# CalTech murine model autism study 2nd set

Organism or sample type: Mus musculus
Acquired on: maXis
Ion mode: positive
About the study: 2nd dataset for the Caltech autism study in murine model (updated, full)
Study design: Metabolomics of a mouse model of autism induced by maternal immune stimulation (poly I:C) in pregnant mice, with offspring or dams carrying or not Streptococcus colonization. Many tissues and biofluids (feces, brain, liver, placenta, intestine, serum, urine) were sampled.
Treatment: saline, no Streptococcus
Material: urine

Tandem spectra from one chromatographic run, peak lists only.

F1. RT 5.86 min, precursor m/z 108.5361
87.0052 81
96.0080 100
100.9473 88
106.0380 60

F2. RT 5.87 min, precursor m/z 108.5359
86.0078 33
87.0039 100
95.0079 35
96.0080 33
99.0963 15

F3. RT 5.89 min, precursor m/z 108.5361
87.0079 22
95.0356 10
96.0088 14
97.5152 20
98.5113 100

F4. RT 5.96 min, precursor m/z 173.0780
82.9457 6
87.0462 7
88.0122 11
131.9349 12
146.9969 8
149.9381 16
149.9899 9
150.0139 47
168.0278 7
173.0789 100

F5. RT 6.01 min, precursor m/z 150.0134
86.9897 11
105.0712 9
108.0780 7
126.9975 8
131.9611 9
135.1042 8
135.9911 10
140.9486 9
148.0219 11
150.0138 100

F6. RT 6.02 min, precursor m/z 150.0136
79.0549 11
80.9474 8
80.9906 11
89.0554 12
105.9766 9
122.0172 9
128.0180 9
133.9267 9
142.9545 9
150.0129 100

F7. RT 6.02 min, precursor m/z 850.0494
245.9458 5
299.9260 6
319.9282 6
543.9548 5
583.9822 6
675.9896 11
807.9985 100
809.0051 19
810.0098 5
850.0526 28

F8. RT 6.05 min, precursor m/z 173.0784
84.9621 7
90.8989 7
132.0058 17
148.9387 7
149.9407 12
149.9633 10
150.0160 76
161.9894 9
167.9496 18
173.0788 100

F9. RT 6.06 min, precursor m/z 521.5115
95.0139 12
136.0075 11
195.9507 11
276.9392 13
498.4995 21
498.9831 14
507.4967 100
510.0061 13
510.5083 13
519.0042 13

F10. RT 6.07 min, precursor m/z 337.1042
175.0279 14
194.1319 22
205.0373 11
228.0272 16
229.0705 12
239.1713 12
245.9739 11
294.9572 14
308.8804 12
337.1076 100

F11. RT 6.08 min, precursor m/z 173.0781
84.9580 5
131.9279 10
131.9487 5
132.0049 15
138.0707 7
144.9919 5
149.9437 6
150.0132 41
167.9513 9
173.0770 100

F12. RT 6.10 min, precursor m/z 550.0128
133.9659 17
173.0506 16
174.9210 15
441.4587 16
471.4744 15
505.4254 16
526.9395 17
526.9979 100
527.5029 19
545.9468 26

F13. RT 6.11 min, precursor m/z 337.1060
134.9240 6
172.1695 5
197.0269 8
205.9665 5
244.9006 7
310.9203 8
331.2290 7
335.2147 10
335.3181 6
337.1021 100

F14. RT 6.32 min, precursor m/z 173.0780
132.0033 34
133.0069 7
133.9242 10
148.9759 11
149.9430 16
150.0117 63
168.9496 7
173.0757 100

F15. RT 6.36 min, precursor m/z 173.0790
84.9597 20
85.9583 12
88.0077 11
122.0196 11
132.0051 58
149.9190 12
149.9388 11
150.0149 61
151.9783 22
173.0795 100

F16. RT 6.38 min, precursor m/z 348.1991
113.0617 100
175.0306 9
200.9711 10
229.9335 11
239.0474 10
254.9937 13
265.2458 10
308.2570 9
331.1901 12
348.2006 11

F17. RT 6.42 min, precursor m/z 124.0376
78.0336 17
95.0444 14
113.9619 12
124.0397 100

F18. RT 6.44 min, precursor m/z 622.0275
205.9609 7
269.9351 10
391.9803 10
448.2149 11
452.8571 8
540.0094 9
540.5057 8
540.9894 9
578.8281 9
622.0286 100

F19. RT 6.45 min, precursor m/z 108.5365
87.0022 100
95.0127 69
96.0065 59
104.0186 59

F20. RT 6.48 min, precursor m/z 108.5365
86.0051 62
95.0161 83
96.0120 100
98.0131 69
100.0130 62
106.0184 38

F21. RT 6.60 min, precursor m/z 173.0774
104.0063 4
123.0230 3
131.9895 8
132.0312 7
149.9323 6
149.9857 6
150.0134 35
164.0120 12
167.9449 5
173.0764 100

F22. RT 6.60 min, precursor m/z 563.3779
210.0063 11
386.4210 3
416.8789 3
424.9020 3
433.8955 3
509.5022 3
518.9904 3
532.5303 3
550.9983 4
563.3740 100

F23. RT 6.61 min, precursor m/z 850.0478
451.9781 4
471.9627 5
479.1518 4
655.9897 4
675.9836 10
693.9951 8
807.9991 100
809.0015 15
833.5361 5
850.0488 30

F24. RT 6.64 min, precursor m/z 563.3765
97.0901 7
225.0117 5
293.1815 5
408.8344 5
448.2732 5
478.8293 5
492.2081 6
518.9980 7
560.3229 6
563.3806 100

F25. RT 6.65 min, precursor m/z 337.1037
129.0605 11
164.9248 8
177.0040 9
198.0094 8
234.9625 9
281.9645 12
313.2122 8
319.3016 9
335.2187 11
337.1062 100

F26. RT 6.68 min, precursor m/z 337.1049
140.9915 9
176.9380 11
205.0033 9
205.9197 9
269.0222 8
301.1953 10
306.0396 10
312.9139 11
335.2051 11
337.1076 100

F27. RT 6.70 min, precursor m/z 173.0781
88.0124 12
116.1228 14
132.0003 26
149.9377 11
150.0153 51
155.0930 11
159.9858 12
160.9967 13
167.9831 13
173.0768 100

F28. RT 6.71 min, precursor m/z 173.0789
99.0032 8
104.0070 8
131.9265 12
132.0018 12
149.0121 14
149.9396 18
150.0138 68
157.9884 11
168.0260 10
173.0792 100

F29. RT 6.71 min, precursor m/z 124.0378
84.9624 12
99.9488 5
109.9453 8
112.0305 16
124.0386 100

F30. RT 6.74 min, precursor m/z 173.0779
121.0937 7
122.0153 10
131.9285 21
132.0016 15
148.9815 9
149.9430 19
150.0126 58
167.9500 7
168.0222 12
173.0776 100

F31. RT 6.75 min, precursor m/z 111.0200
79.0232 19
87.0047 100
88.0082 29
96.0094 32
97.0075 14
99.0129 19
99.9091 10
100.0159 12
106.0146 48
109.0192 21

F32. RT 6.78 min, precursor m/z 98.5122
87.0028 72
88.0240 30
94.0255 41
96.0085 100

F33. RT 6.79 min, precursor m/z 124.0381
84.9590 8
90.0101 8
91.0768 12
124.0380 100

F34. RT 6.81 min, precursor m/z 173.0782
108.9168 7
108.9597 11
131.9329 13
132.0004 10
149.9397 31
150.0158 45
151.0181 5
151.9789 10
167.9531 9
173.0803 100

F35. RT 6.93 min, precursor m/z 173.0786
104.0076 12
125.9666 13
131.9279 25
132.0035 24
148.0166 9
149.9399 15
150.0138 100
151.0170 16
169.9482 8
173.0785 85

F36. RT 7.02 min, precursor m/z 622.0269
191.9593 5
269.9376 8
337.0973 5
413.9743 9
414.7704 6
437.1939 8
477.9829 8
540.0103 6
558.0131 9
622.0302 100

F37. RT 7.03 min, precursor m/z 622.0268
287.9516 8
309.9447 7
351.9593 12
361.9022 7
382.4127 7
393.9703 12
449.0442 7
520.2076 7
540.0087 9
622.0321 100

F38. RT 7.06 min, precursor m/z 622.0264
291.9213 6
336.9550 5
351.9735 6
393.9751 6
477.0064 7
540.0157 11
561.3474 9
590.9175 5
598.0651 5
622.0311 100

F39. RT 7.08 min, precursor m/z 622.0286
156.9335 6
210.9173 9
310.9267 6
354.9321 6
418.2301 7
476.0010 6
506.9285 7
538.7563 8
579.2139 7
622.0320 100

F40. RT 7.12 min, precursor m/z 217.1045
80.9512 9
90.9779 12
116.9689 7
134.8880 10
139.9860 18
151.9416 13
167.0241 11
192.9790 13
193.0075 13
217.1022 100

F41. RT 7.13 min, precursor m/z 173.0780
84.9400 8
116.0146 9
122.0041 15
132.0052 15
133.9178 9
148.9737 13
149.9369 19
150.0142 86
151.0193 11
173.0783 100

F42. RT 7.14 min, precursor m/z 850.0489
247.9291 4
409.9387 6
437.1955 9
543.9554 7
675.9752 7
725.4576 4
807.9170 6
808.0024 100
808.9967 13
850.0485 64

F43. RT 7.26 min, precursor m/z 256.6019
107.0851 35
135.0798 100
156.0422 22
169.0512 18
178.0613 19
225.0213 14
229.0176 15
235.0756 15
245.0945 47
254.1006 56

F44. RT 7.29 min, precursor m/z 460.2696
119.0845 100
120.0919 15
127.0419 10
135.0791 58
238.1151 9
281.1288 11
297.9727 9
347.3741 9
415.2124 81
416.2191 23

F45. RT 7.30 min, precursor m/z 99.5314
87.0021 49
88.0240 100
96.0063 26
97.0100 87
98.0061 26

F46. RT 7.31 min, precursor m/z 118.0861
116.9733 7
117.1358 12
117.9593 19
118.0853 100
118.1225 7

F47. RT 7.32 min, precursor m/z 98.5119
87.0039 80
90.9477 23
95.0165 50
96.0087 100
97.0092 40

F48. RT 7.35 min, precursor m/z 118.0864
116.9709 9
117.9643 10
118.0857 100
118.1223 30
118.1498 2

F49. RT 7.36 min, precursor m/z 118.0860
76.9189 4
118.0858 100

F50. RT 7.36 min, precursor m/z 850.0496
437.1930 100
438.1981 25
808.0051 38
809.0006 9
850.0479 20

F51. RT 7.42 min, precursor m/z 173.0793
90.9058 10
132.0073 26
149.9363 43
150.0131 100
150.9425 13
151.0189 8
151.9440 9
167.9545 10
168.9537 14
173.0776 87

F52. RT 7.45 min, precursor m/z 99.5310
87.0052 23
88.0077 12
90.9451 14
96.0081 100
97.0081 49

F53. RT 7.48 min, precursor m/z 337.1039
134.9803 9
158.9690 11
179.0662 7
213.0584 8
219.7957 9
247.9259 8
274.1827 11
335.2202 20
335.3236 7
337.1039 100

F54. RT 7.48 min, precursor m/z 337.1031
80.9462 5
132.0415 6
170.9123 5
221.9455 5
223.9945 5
271.8737 7
288.1170 5
330.9185 10
332.9134 5
337.1037 100

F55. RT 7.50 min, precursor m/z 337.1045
193.1068 6
260.0601 6
263.9476 7
277.9598 6
291.0352 6
309.9254 6
310.9024 7
319.2955 7
335.2201 7
337.1028 100

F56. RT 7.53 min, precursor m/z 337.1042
130.9323 8
146.9622 6
150.0550 6
256.9702 7
275.1564 9
289.8750 6
325.0966 8
334.9576 11
335.1442 7
337.1049 100

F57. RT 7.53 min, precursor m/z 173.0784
102.9776 15
119.9734 4
132.0047 5
135.0078 13
149.9405 25
150.0137 72
173.0762 100

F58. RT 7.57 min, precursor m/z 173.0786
89.0575 13
127.9598 11
132.0004 18
148.9807 11
149.9391 33
150.0128 100
150.8838 11
167.9577 10
169.9498 11
173.0759 58

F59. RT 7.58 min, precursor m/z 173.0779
102.9684 11
131.9314 10
144.0023 16
149.9392 13
149.9909 22
150.0161 54
151.9466 11
164.0238 9
167.9449 22
173.0784 100

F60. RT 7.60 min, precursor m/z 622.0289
133.8926 8
289.9445 8
349.9633 9
378.9030 7
475.9707 10
477.9923 10
497.4353 7
558.0134 9
619.3915 10
622.0233 100

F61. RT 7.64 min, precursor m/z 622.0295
127.9817 5
248.0258 6
274.9311 7
294.9145 6
399.0776 8
475.9980 15
488.9826 6
540.0050 13
558.0286 6
622.0245 100

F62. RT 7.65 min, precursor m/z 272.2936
93.0704 15
193.1602 9
197.9451 15
210.9004 11
213.0592 12
247.0076 9
252.2050 13
259.1523 12
269.1096 16
272.2976 100

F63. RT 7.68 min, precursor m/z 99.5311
79.0192 73
88.0229 100
90.9460 33
92.9454 27
96.0035 27
97.0071 47
97.0290 86
98.0056 40

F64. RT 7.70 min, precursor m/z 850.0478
299.9257 6
437.1879 5
501.9597 4
608.8889 4
675.9714 14
696.0219 4
808.0011 100
809.0041 11
810.0084 7
850.0502 48

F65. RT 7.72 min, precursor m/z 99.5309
74.9345 13
79.0143 24
88.0037 50
88.0174 26
96.0118 17
97.0103 100
97.0282 51

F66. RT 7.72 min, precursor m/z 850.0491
245.9307 5
432.9406 5
543.9689 6
563.9631 7
675.9790 9
723.4220 5
807.8749 5
808.0012 100
809.0021 24
850.0476 40

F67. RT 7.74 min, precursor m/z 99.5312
87.0032 88
88.0250 51
96.0084 61
97.0141 43
97.0305 100
97.9081 38
98.0096 86

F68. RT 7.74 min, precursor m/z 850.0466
175.9909 4
233.9789 3
335.0934 4
543.9724 4
605.9743 3
675.9860 12
808.0005 100
809.0048 9
810.0078 3
850.0465 40

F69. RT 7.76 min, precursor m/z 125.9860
84.9372 9
84.9600 100
102.9472 8
102.9692 5
115.9574 9

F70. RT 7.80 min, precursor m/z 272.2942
160.9114 10
195.0961 8
227.0907 8
235.1464 11
239.1443 11
240.0255 12
249.0924 9
260.0213 8
262.2487 14
272.2959 100

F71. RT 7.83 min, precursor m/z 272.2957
77.0046 8
127.1110 10
184.0032 10
193.9875 13
206.9333 8
219.1189 9
251.9332 8
254.9379 15
261.0559 8
272.2922 100

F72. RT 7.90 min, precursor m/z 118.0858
76.9369 7
118.0863 100

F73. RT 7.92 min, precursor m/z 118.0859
96.8791 9
104.9090 5
118.0850 100

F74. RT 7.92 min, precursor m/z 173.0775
115.9613 9
122.0187 6
126.0479 9
132.0052 28
133.9724 8
134.0709 7
150.0132 21
151.9427 7
155.9722 7
173.0774 100

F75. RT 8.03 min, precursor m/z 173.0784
88.0112 12
126.9993 12
132.0042 60
148.0151 13
150.0142 58
151.9402 22
152.9733 13
155.9702 28
163.0047 13
173.0781 100

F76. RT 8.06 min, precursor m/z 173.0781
84.9630 10
116.9724 10
132.0019 15
149.9393 11
150.0138 65
150.9418 10
153.9358 10
158.0860 16
161.0557 9
173.0803 100

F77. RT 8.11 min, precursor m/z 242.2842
178.9400 7
180.9755 8
185.8846 7
190.9200 9
193.9146 9
195.0004 8
207.1412 11
225.2060 9
232.9377 7
242.2881 100

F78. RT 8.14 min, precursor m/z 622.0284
162.9981 7
289.9473 6
363.0954 6
395.9698 6
456.8435 6
462.8654 6
479.0019 6
495.9890 7
565.8369 7
622.0272 100

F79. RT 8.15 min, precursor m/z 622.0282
145.0086 9
311.8987 8
393.9662 19
413.9777 10
477.9842 19
483.9599 8
492.8364 10
541.0093 9
619.3705 11
622.0252 100

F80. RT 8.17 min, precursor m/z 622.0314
239.1680 8
243.9385 8
274.9397 8
327.8787 10
389.8893 8
408.9409 9
415.9763 7
453.9634 9
468.7765 9
622.0302 100

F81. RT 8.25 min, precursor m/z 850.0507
411.9384 4
430.8661 4
543.9524 6
563.9647 4
693.9877 6
807.8895 7
808.0001 100
808.9973 13
810.0287 4
850.0486 18

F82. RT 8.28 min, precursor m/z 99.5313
78.0007 11
87.0029 61
87.9980 9
90.9521 18
96.0095 29
97.0108 100
98.0092 40

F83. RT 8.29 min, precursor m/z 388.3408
129.0903 94
143.0015 8
165.9826 8
253.8638 8
291.8842 7
329.2955 8
341.3358 9
362.8670 8
376.0325 9
388.3431 100

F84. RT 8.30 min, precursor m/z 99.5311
87.0062 17
88.0047 27
88.0209 10
90.9455 26
96.0116 16
97.0095 100
97.0292 17
98.0076 14

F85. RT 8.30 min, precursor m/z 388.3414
129.0410 8
129.0900 100
130.0900 13
232.0599 8
281.2436 9
336.8990 10
342.2326 10
352.8481 9
354.3615 11
357.2011 8

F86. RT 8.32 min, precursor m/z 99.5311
78.0035 9
83.0835 8
87.0020 34
88.0246 23
96.0108 18
97.0093 100
98.0099 14

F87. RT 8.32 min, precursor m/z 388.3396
129.0906 46
220.8697 7
233.9124 7
299.0627 9
300.0088 8
322.8750 9
340.9042 7
365.3837 7
367.1460 9
388.3424 100

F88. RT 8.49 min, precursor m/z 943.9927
86.0935 13
233.0826 16
303.0970 12
658.4006 14
762.0516 13
772.4149 15
811.0772 15
840.8843 14
924.2794 19
944.0028 100

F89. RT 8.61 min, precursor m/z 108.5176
74.9391 51
87.0027 69
95.0304 53
96.0064 42
98.0091 100
107.0164 27

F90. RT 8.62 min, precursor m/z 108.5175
87.0044 100
96.0110 27
98.0128 83
104.0376 16

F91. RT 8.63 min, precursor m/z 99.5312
83.0840 14
86.9997 22
88.0058 33
89.0004 24
90.0055 23
96.0103 100
97.0099 83
98.0079 19

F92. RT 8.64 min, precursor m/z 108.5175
89.1074 100
94.0119 58
96.0101 81
97.0091 64
98.0147 67
98.8756 53
105.0130 89
106.8991 78

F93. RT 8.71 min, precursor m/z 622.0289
270.0022 8
286.9349 8
338.3940 9
368.8123 8
393.9667 10
414.7793 9
476.0005 12
540.0165 8
619.3726 17
622.0237 100

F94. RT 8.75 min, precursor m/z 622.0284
267.9458 7
431.4401 7
458.8754 7
539.9943 7
558.0284 7
559.0270 7
595.6955 7
619.3672 14
619.5709 7
622.0296 100

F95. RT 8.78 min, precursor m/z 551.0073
391.8240 28
395.4807 22
480.9885 19
526.4929 34
526.9998 96
527.9991 49
528.9855 36
537.0004 100
539.4614 20
539.5085 20

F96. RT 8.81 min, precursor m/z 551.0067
526.9943 41
527.4922 16
527.9929 82
528.4946 13
528.9899 32
536.9955 100
537.4959 16
537.9948 36
538.4949 18
539.4995 41

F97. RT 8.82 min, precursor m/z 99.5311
86.9995 32
88.0062 55
90.9453 19
92.9491 14
95.9677 15
96.0086 73
97.0091 100
97.0302 27
98.0050 42

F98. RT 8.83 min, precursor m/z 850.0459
299.9221 7
471.9561 6
479.2587 6
543.9683 6
552.0426 7
675.9745 7
697.0060 6
808.0007 100
809.0110 32
850.0500 45

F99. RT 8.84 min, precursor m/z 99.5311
87.0013 11
88.0032 7
88.0247 14
96.0106 65
96.9117 16
97.0108 100
98.0043 22

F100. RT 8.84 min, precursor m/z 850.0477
177.0022 5
245.9366 4
428.8354 4
543.9606 5
563.9548 4
675.9779 11
807.9996 100
808.9599 9
809.0137 13
850.0520 33

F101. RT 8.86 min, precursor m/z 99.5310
87.0047 70
88.0045 14
88.0251 13
88.9925 16
96.0102 9
97.0094 100
97.0282 34
98.0092 11

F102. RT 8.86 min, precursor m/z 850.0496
175.9898 8
247.9377 6
339.9060 6
359.9464 8
471.9605 8
543.9617 11
791.6735 6
808.0016 100
809.0020 11
850.0438 42

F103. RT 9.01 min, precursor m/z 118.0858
76.9321 6
93.9487 4
94.9433 8
103.9572 4
118.0847 100

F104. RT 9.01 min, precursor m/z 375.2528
131.0334 7
169.1174 6
194.1003 7
208.9633 7
226.9705 7
252.9223 8
308.8511 8
318.0536 8
352.9832 8
375.2495 100

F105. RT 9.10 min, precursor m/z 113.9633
90.9467 20
99.0127 18
99.1279 24
100.0047 21
102.0084 20
108.0091 53
108.9599 29
109.0106 27
113.9641 100

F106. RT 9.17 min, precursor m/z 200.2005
114.9720 9
147.9971 8
155.9770 13
156.9805 16
159.9677 8
160.9643 10
175.9777 10
176.9726 24
182.9636 10
200.1993 100

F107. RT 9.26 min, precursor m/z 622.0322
165.0000 49
274.0781 56
347.9594 52
353.9570 48
384.7722 56
527.8563 51
573.9340 52
619.3647 57
619.4407 100
620.3955 57

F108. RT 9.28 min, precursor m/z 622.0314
232.8933 7
245.9371 7
456.0056 8
475.9940 13
477.9744 6
521.6953 6
540.0000 7
619.3587 13
619.4418 18
622.0295 100

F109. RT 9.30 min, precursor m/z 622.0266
218.9625 6
245.9402 9
322.7491 7
331.9577 12
540.0007 6
542.7411 8
556.7202 6
619.3624 14
619.4506 14
622.0289 100

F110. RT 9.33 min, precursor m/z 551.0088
115.9640 30
193.0581 18
321.8467 17
526.4904 21
527.9893 28
536.9953 100
537.4924 23
538.0035 30
538.5004 18
549.4928 19

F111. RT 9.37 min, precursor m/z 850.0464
220.9725 6
324.9374 5
339.9418 7
431.9491 8
523.9536 5
543.9593 9
675.9852 13
808.0019 100
808.9997 30
850.0499 61

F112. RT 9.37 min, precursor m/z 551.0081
115.9614 47
117.9564 23
133.9694 24
247.9283 20
526.9839 32
527.9984 100
528.9890 32
536.9974 91
539.4982 32
540.4965 25

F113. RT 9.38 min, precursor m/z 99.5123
77.9996 11
87.0031 40
88.0064 36
88.0236 22
89.9522 9
96.0101 61
97.0093 100
97.0693 8
97.0960 19
98.0055 27

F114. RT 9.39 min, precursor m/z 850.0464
451.9521 4
452.9349 4
507.6963 4
543.9663 10
663.6044 6
675.9859 7
694.0042 4
808.0006 100
809.0060 14
850.0480 37

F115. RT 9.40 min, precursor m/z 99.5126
78.9982 4
87.0037 49
88.0033 74
88.0205 21
89.0039 17
93.9569 8
96.0109 22
97.0096 100
98.0060 25

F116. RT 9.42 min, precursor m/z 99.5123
76.9331 8
79.0218 8
87.0059 14
88.0020 8
89.0034 9
89.1259 10
96.0123 10
97.0101 100
97.1314 4
98.0087 32

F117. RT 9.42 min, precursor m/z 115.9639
74.9313 29
109.9571 10
115.9621 100

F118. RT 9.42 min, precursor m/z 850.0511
319.9416 7
359.9447 5
362.9138 5
563.9672 8
655.9682 6
675.9753 12
693.9969 7
807.9993 100
809.0039 16
850.0474 50
